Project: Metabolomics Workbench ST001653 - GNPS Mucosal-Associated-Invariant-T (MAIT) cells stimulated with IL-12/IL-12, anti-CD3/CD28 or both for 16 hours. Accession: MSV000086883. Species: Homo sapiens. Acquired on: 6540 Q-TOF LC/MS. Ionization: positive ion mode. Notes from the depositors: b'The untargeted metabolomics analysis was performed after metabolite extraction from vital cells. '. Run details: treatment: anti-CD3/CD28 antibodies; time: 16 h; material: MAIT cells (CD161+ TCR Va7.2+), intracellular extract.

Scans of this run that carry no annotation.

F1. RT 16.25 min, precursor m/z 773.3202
MZ           int
72.0819      1
86.0601      3
226.9505     1
239.0936     2
239.1246     2
385.1435     3
411.1555     5
411.1759     3
430.9072     1
472.4730     1
557.2196     1
583.2327     2
621.9739     1
673.2827     4
681.9491     2
683.2983     2
768.1399     1
773.3188     100

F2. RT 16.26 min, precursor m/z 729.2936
MZ           int
262.9209     2
367.0706     3
401.8345     2
403.7398     2
460.1846     2
483.6949     2
513.1882     5
527.9633     2
539.2058     3
548.9300     2
557.2181     3
583.2317     2
584.2298     2
600.5796     3
612.2035     1
659.8546     2
727.4889     1
729.2932     100

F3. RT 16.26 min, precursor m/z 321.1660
MZ           int
80.9476      73
83.0473      88
90.9771      74
119.0852     28
127.0375     39
148.0800     15
159.0834     50
173.0805     88
184.8595     30
189.0416     27
197.1299     23
201.1108     100
207.0671     55
233.0691     47
236.1493     19
282.1352     52
305.1323     76
321.1620     89

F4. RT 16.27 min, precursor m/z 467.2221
MZ           int
80.9472      25
129.9842     22
160.0417     21
166.0569     23
194.9356     19
211.0930     21
263.8650     21
271.0778     96
293.1711     36
335.1022     22
352.8306     27
356.1426     38
375.2046     30
407.2353     29
412.1641     25
419.7395     25
428.2363     39
467.2270     100

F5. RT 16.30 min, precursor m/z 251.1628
MZ           int
75.9537      10
86.8953      16
88.9483      19
129.1560     17
163.0900     25
167.0965     66
182.8945     37
200.1504     100
200.1887     7
200.2076     5
225.1178     5
234.1563     20
234.1802     7
251.1589     67

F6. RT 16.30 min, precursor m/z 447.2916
MZ           int
99.9642      2
129.9897     8
158.9635     3
166.0553     5
183.0648     6
237.9072     4
264.1312     6
266.8826     6
320.8690     10
344.1931     3
348.1330     2
360.2831     5
369.0627     9
373.1588     7
375.2050     5
377.1797     4
395.1694     3
447.2924     100

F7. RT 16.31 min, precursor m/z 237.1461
MZ           int
89.0600      100
89.0981      7
105.9788     3
109.1023     35
126.9713     63
127.0159     4
134.9375     80
221.0850     42
221.1318     6
221.1680     3

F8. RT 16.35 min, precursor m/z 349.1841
MZ           int
80.0222      19
84.9596      7
128.9529     8
166.1131     2
194.8932     6
199.1352     10
212.0578     11
215.1407     2
217.1727     10
219.2475     2
221.1177     11
231.1369     14
231.1818     1
271.2037     2
293.1674     14
293.9070     1
343.8550     3
349.1867     100

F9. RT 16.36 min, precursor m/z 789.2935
MZ           int
86.0952      10
226.9483     12
242.9244     9
420.8835     7
427.0393     6
454.2809     17
459.1811     6
539.7415     8
550.2812     8
581.8030     11
645.8017     6
659.2554     8
706.7488     14
719.7720     8
742.8492     7
745.5754     7
745.8089     7
789.2934     100

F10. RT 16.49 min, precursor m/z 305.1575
MZ           int
83.0851      7
88.0745      11
107.9643     9
135.0672     2
144.1373     8
147.0288     4
151.9036     2
154.0456     2
190.0941     5
205.1543     16
205.1970     2
245.9287     3
247.1293     4
265.0654     1
274.9092     1
275.1543     10
290.1862     2
305.1577     100

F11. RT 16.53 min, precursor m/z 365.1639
MZ           int
90.9747      34
126.0527     53
136.9312     40
146.9806     80
235.1296     38
240.2701     20
244.1119     28
247.0682     100
265.0777     84
303.1559     41
307.8807     47
321.1244     25
321.1664     28
333.2011     67
336.3114     19
347.1388     29
349.1953     27
365.1653     96

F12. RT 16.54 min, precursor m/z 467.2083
MZ           int
64.9767      11
90.9762      26
123.0416     8
128.9522     13
133.0625     11
206.9031     7
235.1281     16
277.0958     7
319.1125     4
335.1407     5
345.1676     11
350.1974     6
375.7775     19
393.1499     4
443.8283     22
449.7344     6
451.8995     5
467.2043     100
